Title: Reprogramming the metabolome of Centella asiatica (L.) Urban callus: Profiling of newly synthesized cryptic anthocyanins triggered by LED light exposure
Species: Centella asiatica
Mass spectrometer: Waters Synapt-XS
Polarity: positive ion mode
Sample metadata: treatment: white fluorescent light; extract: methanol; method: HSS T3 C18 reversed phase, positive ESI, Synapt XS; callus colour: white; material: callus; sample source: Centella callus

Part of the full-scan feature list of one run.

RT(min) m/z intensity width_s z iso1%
10.40 468.298 1.9e2 1 - -
10.41 224.151 3.9e2 2 - -
10.42 885.363 2.1e2 5 - -
10.42 187.143 2.6e2 10 - -
10.43 229.163 2.9e2 5 - -
10.43 194.136 2.2e2 6 - -
10.45 885.382 2.3e2 4 - -
10.45 592.456 2.0e2 4 - -
10.45 527.207 2.1e2 2 - -
10.45 224.150 4.0e2 3 - -
10.45 914.418 2.5e2 3 - -
10.45 915.384 2.0e2 3 1 73
10.46 545.219 4.3e2 3 - -
10.46 401.193 2.0e2 4 - -
10.46 631.229 6.0e2 2 - -
10.46 437.152 4.9e2 3 1 24
10.46 417.195 2.8e2 5 - -
10.46 401.200 2.2e2 2 - -
10.46 177.072 3.4e2 3 - -
10.46 460.301 2.2e2 1 - -
10.47 280.120 2.9e2 6 - -
10.49 481.156 4.2e2 3 - -
10.49 504.269 1.9e2 3 - -
10.49 207.145 3.0e2 6 - -
10.49 249.081 2.1e2 3 - -
10.49 847.334 1.9e2 2 1 39
10.50 290.115 5.7e2 3 - -
10.50 231.072 2.7e2 1 - -
10.50 359.146 2.2e2 1 - -
10.50 451.145 6.4e2 3 1 26
10.50 497.163 4.5e2 1 - -
10.50 474.243 3.0e2 3 - -
10.50 231.124 3.0e2 3 - -
10.50 246.585 2.3e2 1 - -
10.51 479.144 3.0e2 2 - -
10.51 847.346 2.0e2 3 1 38
10.53 468.298 3.7e2 3 - -
10.53 446.318 6.3e2 3 - -
10.53 224.151 3.5e2 10 - -
10.53 468.305 3.0e2 3 1 42
10.54 387.143 3.4e2 2 - -
10.54 429.215 2.2e2 1 - -
10.54 187.146 3.3e2 8 - -
10.55 636.465 2.5e2 1 - -
10.56 171.166 5.4e2 9 - -
10.56 555.180 2.2e2 2 - -
10.57 194.139 2.0e2 4 - -
10.57 280.125 3.2e2 5 - -
10.57 187.144 2.5e2 5 - -
10.58 200.008 2.2e2 3 - -
10.58 599.320 2.0e2 5 1 42
10.59 388.153 3.7e2 1 - -
10.59 343.159 2.0e2 2 - -
10.60 325.135 3.1e2 2 - -
10.60 615.306 2.9e2 1 - -
10.60 601.350 2.7e2 4 - -
10.60 351.121 3.0e2 3 - -
10.60 428.177 2.0e2 1 - -
10.60 369.140 2.0e2 3 - -
10.60 309.228 1.9e2 3 - -
10.61 247.191 6.1e2 22 - -
10.61 615.323 4.4e2 3 1 38
10.61 601.338 3.0e2 3 - -
10.61 343.149 2.8e2 2 - -
10.61 327.245 2.0e2 3 - -
10.62 601.329 2.2e2 3 - -
10.62 369.132 2.1e2 2 - -
10.63 194.135 1.9e2 13 - -
10.64 455.162 2.8e2 2 - -
10.64 186.074 2.3e2 1 - -
10.64 1283.377 2.2e2 2 1 108
10.64 1278.461 2.2e2 3 1 58
10.64 654.203 3.4e2 2 1 38
10.64 1284.426 3.1e2 1 1 50
10.65 247.192 6.0e2 3 - -
10.65 669.314 3.8e2 3 1 58
10.65 195.084 4.4e2 3 - -
10.65 664.359 2.5e2 3 1 42
10.65 654.224 2.5e2 3 - -
10.66 669.323 3.1e2 3 - -
10.66 401.196 2.3e2 3 - -
10.66 1283.464 2.1e2 1 - -
10.67 354.325 2.3e2 2 - -
10.67 541.279 6.2e2 3 - -
10.67 587.230 5.1e2 3 - -
10.67 224.146 3.0e2 2 - -
10.67 680.497 2.0e2 3 - -
10.68 528.202 5.3e2 1 - -
10.68 567.202 3.5e2 3 1 47
10.68 643.320 2.0e2 3 - -
10.68 542.283 2.4e2 2 - -
10.69 187.144 2.4e2 3 - -
10.70 247.188 6.0e2 3 - -
10.70 639.300 4.3e2 2 - -
10.70 535.150 1.9e2 4 - -
10.71 401.194 2.1e2 3 1 44
10.72 669.291 2.0e2 2 1 29
10.73 224.150 3.5e2 5 - -
10.73 669.313 3.4e2 3 1 30
10.73 680.502 1.9e2 2 - -
10.73 200.009 1.9e2 4 - -
10.73 280.122 3.1e2 8 - -
10.74 321.142 4.1e2 2 - -
10.75 428.306 3.2e2 2 - -
10.75 601.350 2.8e2 3 - -
10.75 460.297 5.2e2 2 1 48
10.75 199.197 2.1e2 4 - -
10.75 482.280 2.9e2 3 - -
10.77 341.166 2.1e2 3 - -
10.77 481.283 1.9e2 3 - -
10.77 215.184 4.2e2 2 - -
10.78 631.216 2.1e2 3 - -
10.78 187.146 3.2e2 8 - -
10.78 174.144 2.3e2 5 - -
10.79 224.148 3.1e2 3 - -
10.80 615.317 3.9e2 3 1 40
10.81 194.135 2.0e2 6 - -
10.82 535.165 2.0e2 6 - -
10.82 495.178 3.8e2 3 - -
10.82 200.008 2.3e2 5 - -
10.83 653.211 6.4e2 3 1 34
10.83 527.207 1.9e2 3 - -
10.83 545.220 3.9e2 3 1 44
10.83 437.150 3.4e2 3 - -
10.84 545.212 3.2e2 3 - -
10.84 632.226 3.4e2 2 1 27
10.84 837.413 3.0e2 3 - -
10.84 615.328 2.2e2 3 - -
10.84 389.199 2.0e2 2 - -
10.85 579.358 3.5e2 3 - -
10.85 1283.432 2.5e2 2 1 72
10.85 1283.397 2.0e2 3 - -
10.85 601.338 4.2e2 3 1 38
10.85 224.150 2.9e2 3 - -
10.86 195.086 3.6e2 1 - -
10.88 419.211 2.9e2 2 - -
10.88 199.197 2.1e2 13 - -
10.88 359.278 2.1e2 5 - -
10.90 495.176 3.9e2 3 - -
10.90 419.202 2.1e2 1 - -
10.91 625.343 2.0e2 3 1 38
10.92 224.147 3.1e2 5 - -
10.92 388.226 6.6e2 2 - -
10.92 895.427 5.4e2 3 1 45
10.93 896.447 2.0e2 1 - -
10.93 187.145 3.0e2 10 - -
10.94 631.262 2.2e2 1 - -
10.95 249.133 2.4e2 1 - -
10.96 354.321 3.1e2 2 - -
10.96 200.008 2.1e2 7 - -
10.96 631.272 1.9e2 2 - -
10.96 837.407 2.3e2 5 - -
10.96 867.426 2.0e2 3 - -
10.96 174.146 2.0e2 11 - -
10.98 224.151 3.3e2 7 - -
10.99 419.138 4.6e2 2 - -
10.99 615.304 3.8e2 3 - -
11.00 249.137 5.5e2 3 - -
11.00 585.288 3.4e2 3 1 46
11.00 597.286 2.2e2 1 1 63
11.00 621.182 2.0e2 3 - -
11.00 199.201 2.4e2 3 - -
11.00 194.138 2.0e2 4 - -
11.00 616.226 2.0e2 4 1 48
11.01 611.351 2.7e2 1 - -
11.02 535.156 2.0e2 4 - -
11.02 611.362 2.8e2 1 - -
11.02 611.338 2.5e2 4 - -
11.03 899.374 2.4e2 3 1 60
11.03 899.413 2.3e2 2 - -
11.03 601.343 4.1e2 2 - -
11.03 354.318 3.7e2 40 - -
11.03 229.162 1.9e2 6 - -
11.04 899.394 2.8e2 3 1 34
11.04 280.125 3.3e2 3 - -
11.04 401.198 3.2e2 3 - -
11.04 398.291 2.1e2 4 - -
11.05 610.368 3.7e2 3 1 44
11.05 601.336 3.7e2 2 - -
11.05 575.320 3.4e2 2 1 39
11.05 345.255 3.1e2 2 - -
11.05 575.333 3.2e2 2 - -
11.05 616.336 2.4e2 3 1 35
11.05 616.317 2.4e2 2 - -
11.06 405.122 3.9e2 2 1 24
11.06 689.415 2.0e2 4 - -
11.06 327.245 1.9e2 3 - -
11.07 616.237 2.2e2 2 - -
11.07 667.429 4.6e2 6 1 44
11.07 224.151 3.4e2 8 - -
11.08 200.008 2.5e2 7 - -
11.08 194.140 1.9e2 3 - -
11.09 481.160 2.2e2 3 - -
11.09 359.276 2.2e2 3 - -
11.09 865.405 2.6e2 3 - -
11.11 280.122 3.1e2 10 - -
11.11 444.294 3.0e2 2 - -
11.11 444.312 2.8e2 2 - -
11.11 865.420 3.1e2 2 1 55
11.13 187.146 2.7e2 5 - -
11.13 359.273 2.5e2 4 1 36
11.14 194.136 1.9e2 4 - -
11.14 835.383 3.5e2 3 - -
11.15 835.398 4.9e2 3 1 43
11.15 420.297 1.9e2 2 - -
11.16 200.006 2.0e2 3 - -
11.16 174.143 1.9e2 3 - -
11.17 354.325 2.8e2 2 - -
11.17 1061.512 2.6e2 5 1 76
11.18 229.163 2.3e2 7 - -
11.18 354.316 2.9e2 2 - -
11.18 1061.469 2.5e2 1 - -
11.19 1061.495 2.2e2 3 - -
11.19 171.167 3.7e2 9 - -
11.20 199.201 2.0e2 5 - -
11.21 280.128 2.9e2 2 - -
11.21 535.163 2.0e2 3 - -
11.22 174.147 2.2e2 4 - -
11.22 171.165 3.4e2 9 - -
11.22 280.120 2.9e2 3 - -
11.22 442.313 2.8e2 3 - -
11.23 354.315 2.9e2 1 - -
11.23 561.345 2.0e2 3 - -
11.23 601.338 3.8e2 2 - -
11.23 359.281 2.2e2 4 - -
11.25 280.123 3.1e2 8 - -
11.25 354.320 3.4e2 4 - -
11.25 174.146 2.2e2 11 - -
11.27 545.346 2.0e2 2 - -
11.28 194.135 2.1e2 7 - -
11.28 527.338 2.0e2 2 - -
11.30 359.273 2.5e2 5 - -
11.30 280.120 2.9e2 3 - -
11.31 199.197 2.1e2 10 - -
11.32 342.139 2.6e2 3 - -
11.32 229.162 2.2e2 8 - -
11.34 354.316 3.3e2 10 - -
11.34 194.138 2.8e2 9 - -
11.34 174.143 2.0e2 8 - -
11.35 171.164 3.1e2 5 - -
11.35 354.322 3.2e2 3 - -
11.36 359.280 2.0e2 2 - -
11.36 187.143 2.6e2 2 - -
11.37 224.149 3.6e2 5 - -
11.38 446.324 2.4e2 1 - -
11.38 446.311 2.4e2 3 - -
11.39 279.183 2.0e2 3 - -
11.41 280.130 2.7e2 2 - -
11.41 423.197 1.9e2 2 - -
11.44 199.200 2.0e2 7 - -
11.45 354.315 3.1e2 1 - -
11.45 280.122 2.9e2 5 - -
11.46 166.113 2.0e2 7 - -
11.46 224.147 3.7e2 3 - -
11.47 194.136 2.4e2 20 - -
11.49 200.008 2.0e2 8 - -
11.50 545.349 3.2e2 2 1 42
11.50 359.274 2.7e2 11 - -
11.51 492.793 2.1e2 3 2 57
11.51 174.142 2.3e2 2 - -
11.53 229.164 2.4e2 9 - -
11.53 535.164 2.1e2 3 - -
11.57 821.512 2.2e2 4 1 48
11.60 224.150 3.5e2 12 - -
11.60 359.274 2.7e2 11 - -
11.60 200.006 1.9e2 6 - -
11.61 174.143 2.4e2 5 - -
11.64 280.124 3.0e2 11 - -
11.64 343.148 2.6e2 2 - -
11.64 359.278 2.0e2 3 - -
11.65 354.317 2.6e2 2 - -
11.66 187.147 3.6e2 6 - -
11.67 174.144 2.0e2 4 - -
11.68 224.149 3.7e2 9 - -
11.68 354.318 3.8e2 9 - -
11.69 266.198 2.2e2 2 - -
11.69 280.121 3.2e2 3 - -
11.72 464.293 1.9e2 3 - -
11.73 165.131 2.1e2 5 - -
11.73 290.111 2.1e2 1 - -
11.73 441.194 5.8e2 3 1 26
11.73 422.266 2.0e2 1 - -
11.75 194.138 2.4e2 3 - -
11.75 174.146 2.0e2 5 - -
11.75 441.253 2.1e2 1 - -
11.76 280.125 4.1e2 5 - -
11.77 469.283 4.6e2 2 - -
11.77 229.162 2.2e2 2 - -
11.77 199.199 2.0e2 12 - -
11.78 359.271 3.2e2 8 - -
11.78 224.147 3.6e2 2 - -
11.78 420.264 3.4e2 1 - -
11.79 171.166 4.2e2 39 - -
11.79 194.137 2.4e2 3 - -
11.81 224.155 2.4e2 2 - -
11.81 359.273 2.2e2 1 - -
11.82 224.149 3.2e2 3 - -
11.82 165.129 2.2e2 4 - -
11.84 194.134 1.9e2 2 - -
11.85 187.144 4.2e2 14 - -
11.85 354.321 4.0e2 5 - -
11.87 248.189 2.1e2 8 - -
11.88 165.129 2.2e2 3 - -
11.88 280.122 4.5e2 3 - -
11.89 158.112 2.2e2 4 - -
11.91 194.137 2.0e2 4 - -
11.92 248.200 2.0e2 3 - -
11.95 229.162 2.0e2 2 - -
11.96 280.122 3.6e2 5 - -
11.97 174.144 2.8e2 12 - -
11.98 224.149 4.2e2 5 - -
11.98 158.111 1.9e2 1 - -
11.99 194.136 2.2e2 7 - -
11.99 187.143 2.7e2 5 - -
12.00 229.165 2.0e2 4 - -
12.00 171.171 2.2e2 2 - -
12.00 199.200 2.1e2 4 - -
12.01 165.131 2.1e2 5 - -
12.02 354.317 4.8e2 12 - -
12.05 359.277 2.6e2 4 - -
12.05 248.190 2.2e2 5 - -
12.05 248.193 2.1e2 2 - -
12.07 224.151 3.3e2 7 - -
12.11 187.145 2.9e2 6 - -
12.12 354.319 3.4e2 6 - -
12.12 359.275 2.7e2 3 - -
12.12 511.228 2.5e2 2 1 24
12.12 194.136 2.3e2 5 - -
12.12 224.154 2.7e2 2 - -
12.13 280.119 2.8e2 3 - -
12.15 166.112 2.1e2 1 - -
12.15 248.194 1.9e2 4 - -
12.16 280.128 4.1e2 2 - -
12.16 354.320 3.6e2 3 - -
12.17 359.269 2.4e2 2 - -
12.18 174.145 2.6e2 16 - -
12.22 242.308 6.2e2 3 - -
12.22 337.276 1.9e2 2 - -
12.23 224.151 3.0e2 13 - -
12.23 248.192 2.2e2 3 - -
12.23 166.114 2.1e2 3 - -
12.24 165.129 2.5e2 19 - -
12.28 171.166 3.6e2 14 - -
12.29 354.321 4.1e2 5 - -
12.29 280.125 3.3e2 5 - -
12.31 166.114 2.1e2 6 - -
12.31 199.196 2.3e2 2 - -
12.32 194.137 2.4e2 8 - -
12.33 165.130 2.4e2 11 - -
12.34 219.196 3.3e2 3 - -
12.35 354.317 4.2e2 9 - -
12.35 229.162 2.5e2 8 - -
12.37 224.148 3.4e2 7 - -
12.37 199.198 2.5e2 5 - -
12.37 248.193 2.2e2 4 - -
12.39 359.273 4.0e2 8 - -
12.39 337.262 2.4e2 4 - -
12.39 174.143 2.0e2 3 - -
12.42 321.270 2.0e2 4 - -
12.43 248.192 2.7e2 5 - -
12.44 174.146 2.0e2 6 - -
12.45 280.123 3.6e2 5 - -
12.45 359.274 3.3e2 8 - -
12.46 199.200 2.0e2 7 - -
12.47 166.114 2.2e2 2 - -
12.47 224.149 3.4e2 4 - -
12.47 297.270 2.1e2 10 - -
12.48 194.137 2.4e2 10 - -
12.49 187.145 3.3e2 22 - -
12.50 165.128 2.6e2 7 - -
12.51 194.133 1.9e2 2 - -
12.52 166.112 2.3e2 3 - -
12.53 250.201 3.4e2 4 - -
12.54 339.208 2.4e2 2 - -
12.54 165.128 2.6e2 7 - -
12.55 214.275 2.4e2 3 - -
12.55 187.144 3.0e2 13 - -
12.55 248.192 3.0e2 5 - -
12.55 166.112 2.2e2 2 - -
12.56 359.275 3.8e2 6 - -
12.56 225.152 2.0e2 4 - -
12.57 337.262 2.2e2 4 - -
12.57 332.311 2.1e2 2 - -
12.58 354.330 2.9e2 2 - -
12.58 297.270 2.8e2 8 - -
12.58 229.164 2.3e2 5 - -
12.58 281.270 2.0e2 3 - -
12.60 248.194 2.4e2 5 - -
12.60 198.204 2.4e2 4 - -
12.62 174.144 2.6e2 10 - -
12.63 165.130 3.1e2 7 - -
12.64 248.190 2.5e2 2 - -
12.64 297.265 2.2e2 2 - -
12.64 224.149 2.9e2 3 - -
12.65 174.144 2.5e2 2 - -
12.65 337.266 3.6e2 10 - -
12.65 240.255 2.6e2 2 - -
12.66 359.272 3.4e2 8 - -
12.68 280.124 4.8e2 7 - -
12.68 255.182 2.2e2 2 - -
